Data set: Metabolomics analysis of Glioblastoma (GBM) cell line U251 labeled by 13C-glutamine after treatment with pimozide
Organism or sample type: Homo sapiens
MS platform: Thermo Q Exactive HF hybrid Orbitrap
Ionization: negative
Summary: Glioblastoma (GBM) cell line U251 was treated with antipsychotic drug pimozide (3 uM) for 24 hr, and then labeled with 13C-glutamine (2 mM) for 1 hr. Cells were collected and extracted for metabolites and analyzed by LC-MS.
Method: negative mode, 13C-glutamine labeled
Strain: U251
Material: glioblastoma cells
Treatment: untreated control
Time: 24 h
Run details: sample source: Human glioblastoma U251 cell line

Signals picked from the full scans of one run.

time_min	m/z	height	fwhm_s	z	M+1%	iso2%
7.73	532.840	2.9e6	3	-	-	-
7.73	426.021	2.1e6	3	-	-	-
7.74	510.858	2.1e6	2	-	-	-
7.74	158.925	2.1e6	3	-	-	-
7.74	142.975	2.7e6	5	-	-	-
7.74	98.974	1.8e6	4	-	-	-
7.74	96.970	2.2e8	4	-	-	-
7.74	194.946	1.0e8	3	1	0	2
7.74	176.936	5.3e7	3	-	-	-
7.74	292.923	2.2e7	3	1	1	2
7.74	254.913	3.8e6	3	-	-	-
7.75	78.959	2.4e7	4	-	-	-
7.76	565.047	5.2e6	3	1	19	6
7.77	184.985	4.2e6	4	-	-	-
7.79	191.020	2.1e7	2	1	8	9
7.79	195.033	7.2e6	2	1	17	2
7.80	133.014	4.8e6	1	1	6	10
7.80	137.028	2.7e6	1	-	-	-
7.83	172.958	2.0e6	40	-	-	-
7.85	184.985	2.4e6	6	1	4	-
7.89	221.060	2.0e6	3	1	8	4
8.00	275.017	6.7e6	4	1	7	2
8.00	149.008	4.3e6	5	1	2	3
8.00	611.145	1.9e6	3	1	27	14
8.05	96.960	1.1e7	4	1	0	4
8.13	140.986	1.9e6	286	-	-	-
8.38	338.988	4.8e6	4	1	7	3
8.42	505.987	2.1e6	38	1	14	-
8.61	145.098	4.7e6	4	-	-	-
8.71	154.062	2.3e7	5	1	6	-
8.75	173.104	8.0e6	4	1	6	-
9.10	191.020	3.6e6	1	1	7	4
9.11	302.066	3.2e6	1	1	11	30
9.11	226.985	2.8e6	3	-	-	-
9.38	164.072	2.3e7	6	1	10	1
9.40	167.018	2.8e6	58	-	-	-
9.99	169.014	4.4e6	39	-	-	-
10.00	149.008	1.4e7	58	-	-	-
10.09	218.103	9.1e7	4	1	10	1
10.09	437.213	4.3e7	4	1	20	4
10.09	330.101	4.0e6	5	1	18	17
10.09	348.111	2.2e6	5	-	-	-
10.10	254.080	2.9e6	6	1	11	33
10.81	209.045	2.2e6	128	1	9	-
10.82	203.082	4.5e6	5	-	-	-
10.87	169.014	5.0e6	136	-	-	-
10.87	171.009	4.8e6	127	-	-	-
11.16	190.054	2.8e6	5	1	8	4
11.42	202.987	1.7e6	62	-	-	-
11.52	188.972	2.0e6	62	-	-	-
11.67	145.051	2.1e6	6	1	7	-
11.98	121.029	2.3e6	7	1	7	-
11.99	165.019	8.8e6	7	1	9	-
12.26	167.018	4.6e6	9	-	-	-
12.27	149.008	1.9e7	146	1	2	3
12.27	147.012	9.4e6	160	1	2	-
12.27	226.985	3.8e6	6	-	-	-
12.27	299.022	2.3e6	8	-	-	-
12.53	189.039	2.0e6	164	1	7	3
13.20	160.842	6.6e6	86	-	-	-
13.20	162.839	6.0e6	86	1	2	-
13.21	164.836	1.9e6	87	1	2	-
13.35	159.066	1.8e6	10	1	8	1
13.83	173.082	2.5e6	5	1	9	1
15.44	187.097	4.9e6	5	1	10	1
15.58	137.024	1.9e6	5	1	7	1
15.99	214.145	3.0e6	4	1	11	1
16.38	201.113	2.0e6	4	1	11	1
16.63	228.160	2.3e6	4	1	13	1
17.15	242.176	9.9e6	4	1	14	1
17.50	264.991	3.8e6	7	1	5	-
17.59	296.997	1.6e6	5	1	6	-
17.76	221.082	3.5e6	4	1	13	1
17.86	251.092	2.2e6	4	1	18	2
17.95	193.087	1.9e6	4	1	11	1
18.13	253.144	3.4e6	4	1	15	2
18.89	194.082	1.9e7	4	1	10	1
19.15	208.098	5.7e6	5	1	12	1
19.32	253.083	2.4e7	5	1	12	-
20.40	250.144	1.9e6	4	1	15	-
21.85	144.923	7.3e6	36	-	-	-
21.87	115.921	7.2e6	45	-	-	-
21.89	100.933	1.3e7	35	-	-	-
22.11	61.987	4.7e6	1	-	-	-
22.12	223.798	6.7e6	1	1	6	56
22.12	102.957	6.2e6	1	1	1	32
22.12	221.800	4.4e6	1	-	-	-
22.12	306.918	4.1e6	1	1	4	32
22.12	155.874	3.1e6	1	-	-	-
22.12	238.931	2.8e6	1	1	4	32
22.12	164.928	2.8e6	1	-	-	-
22.12	374.906	2.6e6	1	1	7	32
22.12	123.902	2.4e6	1	-	-	-
22.12	157.872	2.3e6	1	-	-	-
22.12	442.893	2.2e6	1	-	-	-
22.12	166.926	2.1e6	1	-	-	-
22.12	232.763	1.9e6	1	-	-	-
22.12	105.960	1.8e6	1	-	-	-
22.12	129.976	1.8e6	1	-	-	-
22.12	149.994	1.7e6	1	1	5	-
22.12	112.986	8.7e7	1	1	2	1
22.12	316.947	1.9e7	1	1	6	2
22.12	248.960	1.9e7	1	1	5	2
22.12	384.935	1.2e7	1	1	7	2
22.12	180.973	9.8e6	1	1	4	1
22.12	452.922	8.0e6	1	1	7	3
22.12	139.897	5.0e6	1	-	-	-
22.12	520.909	4.7e6	1	1	9	-
22.12	141.895	3.5e6	1	1	13	22
22.12	331.841	3.2e6	1	-	-	-
22.12	588.897	2.6e6	1	-	-	-
22.12	98.907	2.5e6	1	-	-	-
22.12	329.843	2.1e6	1	-	-	-
22.12	330.963	2.0e6	1	1	8	-
22.12	127.001	1.9e6	1	-	-	-
22.12	333.839	1.8e6	1	-	-	-
22.12	134.865	4.6e7	1	-	-	-
22.12	132.868	4.3e7	1	-	-	-
22.12	136.863	1.7e7	1	-	-	-
22.12	396.891	4.0e6	1	1	12	39
22.12	138.860	1.9e6	1	-	-	-
22.12	299.919	1.7e6	1	1	16	-
22.12	328.903	4.2e6	1	1	7	37
22.13	260.916	2.6e6	1	1	6	43
22.13	192.929	5.5e6	1	1	2	38
22.13	206.973	2.5e6	2	1	5	-
22.13	340.859	1.7e6	1	1	10	72
22.13	231.931	4.2e6	5	1	13	-
22.13	154.974	3.2e6	2	1	2	-
22.13	146.923	2.7e6	1	1	3	37
22.15	160.842	6.9e6	2	-	-	-
22.15	162.839	6.3e6	2	1	3	31
22.16	257.819	2.2e6	7	-	-	-
22.16	255.822	2.2e6	7	-	-	-
22.19	197.808	2.5e7	4	-	-	-
22.19	195.811	2.1e7	4	-	-	-
22.19	199.805	1.2e7	4	1	2	21
22.19	125.873	2.9e6	6	1	2	60
22.19	205.840	1.2e7	6	1	3	91
22.19	209.833	3.6e6	6	1	3	-
22.19	217.865	2.2e6	8	-	-	-
22.20	215.868	3.6e6	8	1	4	-
22.20	116.928	4.1e6	6	-	-	-
22.23	61.988	2.0e6	8	-	-	-
22.26	187.861	2.7e6	5	-	-	-
22.26	189.858	1.7e6	5	1	3	15
22.28	134.865	5.8e6	12	-	-	-
22.29	132.868	5.3e6	13	-	-	-
22.29	136.863	2.0e6	12	-	-	-
22.44	154.974	3.7e6	31	-	-	-
22.45	128.975	2.0e6	34	-	-	-
22.47	146.939	4.7e6	42	-	-	-
22.52	190.928	9.4e6	41	-	-	-
22.60	235.926	2.4e6	70	-	-	-
22.69	207.931	1.9e6	61	-	-	-
